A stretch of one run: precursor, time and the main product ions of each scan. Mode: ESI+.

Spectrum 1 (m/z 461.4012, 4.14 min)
strong (>30%): 461.3963
medium (5-30%): 416.2199 401.3861 183.1030 71.0609
weak (<5%): 443.3638 405.3477 321.2397 307.2221 151.0819

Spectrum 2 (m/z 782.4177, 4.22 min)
strong (>30%): 782.4157
medium (5-30%): 764.5230 184.0725
weak (<5%): 780.0768 779.9238 765.4122 723.4868 722.1943 599.4720 413.2699

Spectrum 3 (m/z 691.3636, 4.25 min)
strong (>30%): 413.2663 301.1407

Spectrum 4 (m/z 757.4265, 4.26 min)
strong (>30%): 757.4365
weak (<5%): 697.4595 697.3868 653.3917 539.3008 413.2686 367.2453 367.2139 184.0748 59.0617

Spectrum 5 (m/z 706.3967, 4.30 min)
strong (>30%): 706.4016
medium (5-30%): 88.1130
weak (<5%): 646.1829 184.0732

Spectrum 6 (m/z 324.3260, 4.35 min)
strong (>30%): 324.3249
medium (5-30%): 279.1627 205.0862 149.0233
weak (<5%): 307.1753 279.0926 121.0309 86.0968

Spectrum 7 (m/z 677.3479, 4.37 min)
strong (>30%): 677.3472 617.1846
medium (5-30%): 619.4065 59.0622
weak (<5%): 617.4417 617.4177 616.1857

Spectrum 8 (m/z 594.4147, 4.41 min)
strong (>30%): 594.4163 577.3904
medium (5-30%): 577.4781 576.5024 559.4699 541.4697 457.2989 427.2737 119.0857
weak (<5%): 443.3085

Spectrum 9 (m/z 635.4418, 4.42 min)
strong (>30%): 635.4430
medium (5-30%): 59.0627
weak (<5%): 633.4362 618.4229 575.0978 357.2771 324.3338 312.3225

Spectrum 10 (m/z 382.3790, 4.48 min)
strong (>30%): 382.3759 102.1274 59.0637
medium (5-30%): 324.3256 322.9875 301.1469 88.1132
weak (<5%): 365.3504 347.3120

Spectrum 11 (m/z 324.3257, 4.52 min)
strong (>30%): 324.3266
medium (5-30%): 279.1572 205.0843 149.0219
weak (<5%): 223.1046 142.1236 86.0973

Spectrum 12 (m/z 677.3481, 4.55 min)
strong (>30%): 677.3447 339.3453 338.3419
medium (5-30%): 617.1821 340.3475 322.3215 321.3149 304.3110

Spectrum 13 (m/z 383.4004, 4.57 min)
strong (>30%): 383.3991 301.1388
medium (5-30%): 338.3433

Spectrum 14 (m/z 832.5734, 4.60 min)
strong (>30%): 832.5818
medium (5-30%): 814.5718 774.5696 495.2993 490.4643
weak (<5%): 815.4916 756.5658 508.4800 413.2687 262.2548

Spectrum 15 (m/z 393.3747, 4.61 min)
strong (>30%): 393.3759 151.0292 150.0262 149.0234 109.1019
medium (5-30%): 281.1709 169.0428 168.0323 167.0327 71.0862

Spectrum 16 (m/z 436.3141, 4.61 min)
strong (>30%): 419.1658 391.2857 376.2891 149.0223
medium (5-30%): 419.3163 167.0370

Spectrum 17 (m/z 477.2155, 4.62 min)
strong (>30%): 417.1612 361.0984 335.1782
medium (5-30%): 477.2150 305.0344 279.1144 271.2063 223.0521 215.1426

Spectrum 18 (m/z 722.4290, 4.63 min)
strong (>30%): 722.4314
medium (5-30%): 621.3089 102.1283
weak (<5%): 720.1292 565.2534 509.1870 101.1080

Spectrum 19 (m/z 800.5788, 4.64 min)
strong (>30%): 800.5792 782.5675
medium (5-30%): 184.0732

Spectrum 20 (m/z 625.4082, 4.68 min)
strong (>30%): 625.4138
medium (5-30%): 569.2574 565.2470 513.1970 512.1973 119.0861
weak (<5%): 608.3381 568.2590 509.1887 105.0707

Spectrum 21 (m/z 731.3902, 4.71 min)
strong (>30%): 731.3969 111.0927
weak (<5%): 184.0727

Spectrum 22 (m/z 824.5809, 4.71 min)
strong (>30%): 824.5800 806.5709
medium (5-30%): 184.0732

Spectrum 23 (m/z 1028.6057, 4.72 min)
strong (>30%): 638.3383 621.3109
medium (5-30%): 1028.6162 565.2519

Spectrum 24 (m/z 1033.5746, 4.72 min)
strong (>30%): 1033.5714 643.2910 413.2648

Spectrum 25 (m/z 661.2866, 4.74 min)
strong (>30%): 184.0732
medium (5-30%): 643.5348 510.1991
weak (<5%): 511.1847

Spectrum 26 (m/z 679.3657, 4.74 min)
strong (>30%): 679.3643
medium (5-30%): 621.3116 59.0631
weak (<5%): 677.2022 565.2457 509.1852

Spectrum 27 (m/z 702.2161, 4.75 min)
strong (>30%): 702.2172 445.1206 429.0881 371.1024 355.0714
medium (5-30%): 667.1797 644.2988 341.0186 281.0528 223.0637

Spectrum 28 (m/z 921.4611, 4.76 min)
strong (>30%): 643.2927
medium (5-30%): 301.1411

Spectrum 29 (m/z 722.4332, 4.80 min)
strong (>30%): 722.4244 621.3104
medium (5-30%): 565.2470 509.1815 102.1288

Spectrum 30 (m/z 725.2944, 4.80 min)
strong (>30%): 725.2933 643.2936
medium (5-30%): 684.2378
weak (<5%): 624.3345

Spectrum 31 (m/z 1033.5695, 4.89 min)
strong (>30%): 1033.5713 643.2939 413.2677

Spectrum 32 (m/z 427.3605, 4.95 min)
strong (>30%): 427.3568
medium (5-30%): 410.3277 205.1261 165.0883 105.0306
weak (<5%): 410.4191 409.3732 289.2236 177.0952 173.1362

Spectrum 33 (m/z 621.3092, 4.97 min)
strong (>30%): 621.3143
medium (5-30%): 565.2518 509.1878
weak (<5%): 591.3008 535.2413 453.1245 335.1785 279.1164 271.2072 223.0523

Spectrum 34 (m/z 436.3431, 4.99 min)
strong (>30%): 436.3453 391.2859 149.0230
medium (5-30%): 419.3168 279.1537 167.0333
weak (<5%): 377.1247 275.1675 157.0785 127.1455

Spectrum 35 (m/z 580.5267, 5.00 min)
strong (>30%): 580.5295 545.4952 302.1444 301.1443
medium (5-30%): 563.4949 562.5195 527.4997 527.4683 429.3034 413.2982

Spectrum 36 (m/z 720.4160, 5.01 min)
strong (>30%): 720.4214
medium (5-30%): 702.5561 621.3156 466.3486 465.3660 442.3055 441.2948 301.1593 185.0786 184.0720

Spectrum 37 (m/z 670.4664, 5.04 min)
strong (>30%): 670.4763 653.4506
medium (5-30%): 519.3686 501.3528 385.2953 119.0859
weak (<5%): 625.4322 625.3989 505.3482 239.2397

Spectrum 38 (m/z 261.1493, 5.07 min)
strong (>30%): 159.0364 158.9933 98.9734
medium (5-30%): 220.0539 201.0391 140.0005 101.0067 99.9760

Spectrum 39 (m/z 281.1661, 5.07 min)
strong (>30%): 281.1655 151.0276 150.0257 149.0223
medium (5-30%): 207.0932 205.0863
weak (<5%): 206.0854 121.0275

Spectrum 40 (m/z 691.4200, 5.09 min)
strong (>30%): 691.4119 413.2661 301.1409

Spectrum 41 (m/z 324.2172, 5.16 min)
strong (>30%): 324.2190 279.1617 205.0847 149.0222
medium (5-30%): 279.0969
weak (<5%): 86.0973

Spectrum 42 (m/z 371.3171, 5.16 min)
strong (>30%): 354.3378 353.3452 268.9817 259.1970 241.1748 129.0540 69.0783 59.0637
medium (5-30%): 353.3239 111.0410

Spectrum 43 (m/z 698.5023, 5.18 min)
strong (>30%): 639.4557 515.4628
medium (5-30%): 638.4492 514.4576

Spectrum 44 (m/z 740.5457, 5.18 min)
strong (>30%): 740.5376
medium (5-30%): 722.5208 698.5270 697.5262
weak (<5%): 682.5560 681.4453 639.4662 581.5029 350.3399 184.0698

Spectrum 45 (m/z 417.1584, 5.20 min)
strong (>30%): 386.7618 357.2553 357.2417 348.2398 279.1107 184.0679
medium (5-30%): 357.7472 335.1877 162.9516 147.1149

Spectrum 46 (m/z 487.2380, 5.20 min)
strong (>30%): 487.2385 417.1620
medium (5-30%): 305.0374 301.1345 228.9968 147.0216 97.0778
weak (<5%): 88.1152

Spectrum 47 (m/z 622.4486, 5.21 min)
strong (>30%): 605.4247 566.2410 510.1929
medium (5-30%): 605.3147 565.2432 509.1935 471.3600 415.1805 280.1220 119.0864

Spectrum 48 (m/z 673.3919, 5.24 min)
strong (>30%): 673.3845 184.0750 184.0696
medium (5-30%): 59.0594

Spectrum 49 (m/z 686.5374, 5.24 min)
strong (>30%): 675.5456 391.2881 149.0211
medium (5-30%): 638.4501 545.4573 514.4526 279.1623 205.0838 184.0723 167.0298

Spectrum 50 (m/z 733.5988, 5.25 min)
strong (>30%): 675.5438
medium (5-30%): 184.0727

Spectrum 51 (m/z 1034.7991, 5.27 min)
strong (>30%): 1034.7911 697.5166
medium (5-30%): 644.2955 643.2749 638.4332 514.4478 414.2652 413.2655

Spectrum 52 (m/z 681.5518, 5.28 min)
strong (>30%): 681.5516
medium (5-30%): 664.4645 622.4848 621.3134 509.1877 498.4836
weak (<5%): 608.3860 565.2706 565.2403 474.4648

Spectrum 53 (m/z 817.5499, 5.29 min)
strong (>30%): 817.5522 782.5143 688.3986 564.3465 219.1745
medium (5-30%): 744.4623 632.3344 346.1771 260.1660 217.1590

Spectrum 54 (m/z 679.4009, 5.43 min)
strong (>30%): 621.3475 184.0725 59.0619
medium (5-30%): 677.3684 677.2461 185.0750

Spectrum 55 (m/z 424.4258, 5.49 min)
strong (>30%): 424.4225 364.2528 239.1484 59.0629
medium (5-30%): 407.3928 407.3744 407.3647 407.3290 323.2372 133.0851

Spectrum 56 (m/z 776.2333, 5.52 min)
strong (>30%): 776.2336 371.1013
medium (5-30%): 741.1951 503.1065 445.1193 429.0881 355.0699 341.0175 281.0509
weak (<5%): 223.0625

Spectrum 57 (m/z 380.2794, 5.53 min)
strong (>30%): 102.1285
medium (5-30%): 380.2803 149.0227
weak (<5%): 363.3113

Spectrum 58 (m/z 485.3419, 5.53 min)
strong (>30%): 485.3443
medium (5-30%): 467.3572 59.0622
weak (<5%): 468.4013 467.4396

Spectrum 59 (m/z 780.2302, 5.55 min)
strong (>30%): 780.2270 184.0715
medium (5-30%): 745.2061 447.1202 374.0992 373.1034 371.1028 357.0747 343.0105 185.0741

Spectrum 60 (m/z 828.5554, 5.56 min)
strong (>30%): 828.5638 810.5980
medium (5-30%): 184.0726
weak (<5%): 769.4641 645.4738

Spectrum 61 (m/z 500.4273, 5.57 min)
strong (>30%): 500.4314
medium (5-30%): 465.3998 433.3952 325.3029
weak (<5%): 465.3700 440.4180 257.2103 229.1767 216.1561 156.1348

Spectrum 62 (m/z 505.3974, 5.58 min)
strong (>30%): 505.3997
medium (5-30%): 59.0621
weak (<5%): 503.7845 384.9472

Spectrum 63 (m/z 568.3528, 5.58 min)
strong (>30%): 551.3308 495.2693
medium (5-30%): 568.3560 439.2070 383.1428

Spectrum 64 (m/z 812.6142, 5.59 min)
strong (>30%): 754.5355
medium (5-30%): 794.6024 753.4470 627.5381 184.0731
weak (<5%): 753.4918

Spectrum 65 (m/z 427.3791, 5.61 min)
strong (>30%): 427.3727 185.1187
medium (5-30%): 315.2510 165.0901 139.1148 121.1032
weak (<5%): 167.1102

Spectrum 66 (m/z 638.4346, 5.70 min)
strong (>30%): 638.4343 621.3101
medium (5-30%): 565.2496 509.1852 453.1227 88.1125

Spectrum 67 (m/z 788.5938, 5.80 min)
strong (>30%): 788.5956 730.5414
medium (5-30%): 184.0732

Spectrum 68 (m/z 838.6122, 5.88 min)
strong (>30%): 838.6096 780.5560
medium (5-30%): 184.0741

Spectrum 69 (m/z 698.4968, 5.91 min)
strong (>30%): 698.5025 681.4764 547.3956 413.3302
medium (5-30%): 681.5162 547.4202 529.3904 518.5067 267.2666 119.0856

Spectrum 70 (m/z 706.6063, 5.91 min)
strong (>30%): 186.0781 185.0769 184.0739
medium (5-30%): 688.5779 187.0817

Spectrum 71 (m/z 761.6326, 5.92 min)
strong (>30%): 703.5776
medium (5-30%): 184.0735

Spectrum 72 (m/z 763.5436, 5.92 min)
strong (>30%): 763.5459 705.5832
medium (5-30%): 725.5776 725.5428 704.5970 704.5580 703.5832 578.5248 185.0780 184.0746

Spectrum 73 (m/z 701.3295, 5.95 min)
strong (>30%): 184.0718
medium (5-30%): 683.5770

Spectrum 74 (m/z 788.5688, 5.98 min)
strong (>30%): 647.5037 603.5353
medium (5-30%): 730.5388 184.0740

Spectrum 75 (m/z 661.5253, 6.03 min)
strong (>30%): 661.5324 520.5078 502.5013
medium (5-30%): 643.5320 643.4991 264.2686

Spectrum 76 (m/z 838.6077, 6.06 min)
strong (>30%): 780.5530
medium (5-30%): 653.5494 184.0728

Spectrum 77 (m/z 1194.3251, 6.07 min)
strong (>30%): 1194.3265 804.5532
medium (5-30%): 828.5496 802.5406 778.5406
weak (<5%): 805.5538 745.4958 745.4667 725.5576 621.4915

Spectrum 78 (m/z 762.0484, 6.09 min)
strong (>30%): 762.0474
medium (5-30%): 725.5607 708.4808 703.6039 703.5732 703.5515 599.5035 577.5077 502.3204 184.0704

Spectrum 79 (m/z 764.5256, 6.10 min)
strong (>30%): 764.5319 706.5380 623.5040
medium (5-30%): 184.0731
weak (<5%): 337.2735

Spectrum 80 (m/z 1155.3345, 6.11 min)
strong (>30%): 1155.3191
medium (5-30%): 804.5640 778.5361 753.6167 752.6074 752.5554 751.5800 751.5402 726.5571 725.5599

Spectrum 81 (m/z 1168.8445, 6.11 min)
strong (>30%): 1168.8440 751.5748
medium (5-30%): 804.5405 752.5782 725.5670
weak (<5%): 1165.1810 828.5323 804.5720 706.5211 666.4828

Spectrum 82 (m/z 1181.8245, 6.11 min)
strong (>30%): 1181.8225
medium (5-30%): 829.5621 828.5425 805.5372 804.5611 752.6036 752.5737 751.5886 751.5491 729.5892

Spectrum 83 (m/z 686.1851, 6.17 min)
strong (>30%): 686.1869 355.0700
medium (5-30%): 429.0882 371.1016 297.0847 281.0511 223.0658
weak (<5%): 341.0157 266.9959 207.0362

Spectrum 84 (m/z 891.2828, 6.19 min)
strong (>30%): 891.2748 832.5997
medium (5-30%): 874.6024 872.6436 833.6059 833.5768 806.5801 614.5698 613.5491 184.0718

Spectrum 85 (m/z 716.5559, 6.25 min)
strong (>30%): 716.5559
medium (5-30%): 184.0724
weak (<5%): 699.5599 699.4591 601.5270 575.5248 575.5016 575.4802

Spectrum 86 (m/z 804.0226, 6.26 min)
strong (>30%): 784.5763 783.5741 782.5705 745.4714 621.4890 184.0729
medium (5-30%): 783.5991 758.5541 599.4905 185.0757

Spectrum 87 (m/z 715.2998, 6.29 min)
strong (>30%): 574.4929 184.0714
medium (5-30%): 574.4698

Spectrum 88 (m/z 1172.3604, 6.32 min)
strong (>30%): 804.5581 782.5744 780.5529 758.5748
medium (5-30%): 805.5652 781.5657 745.4871 721.4938 184.0743
weak (<5%): 621.4939

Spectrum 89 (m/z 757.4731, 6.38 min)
strong (>30%): 184.0721
medium (5-30%): 185.0740

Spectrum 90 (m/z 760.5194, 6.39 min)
strong (>30%): 185.0753 184.0725
medium (5-30%): 758.1516 186.0770 124.9994

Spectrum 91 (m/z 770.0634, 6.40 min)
strong (>30%): 759.5728 758.5626 580.5380 184.0731
medium (5-30%): 770.0582 722.4815 721.4758 597.4874 581.5400 579.5322

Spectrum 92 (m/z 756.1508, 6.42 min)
strong (>30%): 184.0733
medium (5-30%): 185.0763

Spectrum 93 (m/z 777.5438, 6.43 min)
strong (>30%): 777.5458
medium (5-30%): 649.4238 592.5406 502.3314 478.3316
weak (<5%): 758.5955 758.5607 605.5503 575.5044 184.0707

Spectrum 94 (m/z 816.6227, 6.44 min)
strong (>30%): 758.5723
medium (5-30%): 816.6157 184.0729

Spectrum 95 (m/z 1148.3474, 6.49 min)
strong (>30%): 1148.3387 780.5471 758.5633
medium (5-30%): 784.5893 781.5709 721.4890 184.0752
weak (<5%): 759.5904 597.4689

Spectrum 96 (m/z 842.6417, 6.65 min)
strong (>30%): 784.5864
medium (5-30%): 842.6335 184.0728

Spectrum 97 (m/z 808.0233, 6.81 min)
strong (>30%): 184.0737
medium (5-30%): 783.5517 748.4955
weak (<5%): 185.0796

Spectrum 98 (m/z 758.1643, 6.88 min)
strong (>30%): 184.0731

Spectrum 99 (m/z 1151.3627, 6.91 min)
strong (>30%): 1151.3640 782.5682 760.5884
medium (5-30%): 783.5831 761.5957 723.4801 184.0718

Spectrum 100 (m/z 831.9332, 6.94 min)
strong (>30%): 773.5134 772.5647 649.5198 648.5682 184.0731
medium (5-30%): 811.6122 811.5773 810.6163 810.5861 786.6062

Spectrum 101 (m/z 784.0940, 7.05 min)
strong (>30%): 184.0729
medium (5-30%): 185.0778

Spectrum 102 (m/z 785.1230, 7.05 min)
strong (>30%): 184.0736
medium (5-30%): 185.0771
weak (<5%): 761.5856 124.9985

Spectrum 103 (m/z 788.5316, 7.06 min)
strong (>30%): 185.0765 184.0736
medium (5-30%): 786.0920 186.0782 125.0005

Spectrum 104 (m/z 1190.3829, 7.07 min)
strong (>30%): 1190.3781 808.5872 786.6027
medium (5-30%): 809.5923
weak (<5%): 184.0739

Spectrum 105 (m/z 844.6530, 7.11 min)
strong (>30%): 786.6036
medium (5-30%): 844.6511 659.5998 184.0736

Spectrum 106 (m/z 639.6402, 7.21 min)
strong (>30%): 639.6389 622.3142 88.1121
medium (5-30%): 622.3361 566.2499 534.5353 534.5218 510.1959 510.1800 264.2656

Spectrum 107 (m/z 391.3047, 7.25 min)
strong (>30%): 149.0231
medium (5-30%): 279.1600 167.0337

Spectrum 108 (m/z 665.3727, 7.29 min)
strong (>30%): 623.3281 605.3124 567.2693
medium (5-30%): 665.3745 605.3380 417.1588 335.1737 271.2055 215.1434 159.0797

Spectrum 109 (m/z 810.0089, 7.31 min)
strong (>30%): 750.5677 184.0726
medium (5-30%): 784.5776 782.6161 750.5252 749.5715 626.5766 626.5464 626.5134
weak (<5%): 785.5923

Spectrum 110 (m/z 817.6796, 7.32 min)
strong (>30%): 817.6738 759.6390
medium (5-30%): 758.5171 184.0729
weak (<5%): 757.5342 634.5220 465.3381

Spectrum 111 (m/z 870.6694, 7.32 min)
strong (>30%): 870.6573 812.6200
medium (5-30%): 184.0728
weak (<5%): 685.6136

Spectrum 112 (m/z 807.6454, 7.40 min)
strong (>30%): 807.6355
medium (5-30%): 748.5593 624.5656
weak (<5%): 720.5507 627.5859 579.5348 184.0740

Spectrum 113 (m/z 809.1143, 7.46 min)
strong (>30%): 790.6608 749.5646 628.6019 625.5692 264.2690 184.0727
medium (5-30%): 788.6177 784.5912 625.5145 624.5590

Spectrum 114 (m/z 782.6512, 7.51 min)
strong (>30%): 764.6406 602.5876 184.0733
medium (5-30%): 641.5781 620.6005 584.5771 262.2529

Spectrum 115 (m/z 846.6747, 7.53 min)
strong (>30%): 788.6193
medium (5-30%): 661.6137 184.0730

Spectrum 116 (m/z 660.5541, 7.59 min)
strong (>30%): 660.5605 643.5317 625.5247 339.2898
medium (5-30%): 387.2905 363.2894 361.2731 337.2699 313.2700 287.2362

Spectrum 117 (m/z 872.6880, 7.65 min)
strong (>30%): 814.6329 687.6289
medium (5-30%): 184.0724

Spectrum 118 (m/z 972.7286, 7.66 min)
strong (>30%): 972.7372 954.7274 630.6193
medium (5-30%): 648.6313 612.6096 264.2667
weak (<5%): 792.6688

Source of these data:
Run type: pooled QC
Title: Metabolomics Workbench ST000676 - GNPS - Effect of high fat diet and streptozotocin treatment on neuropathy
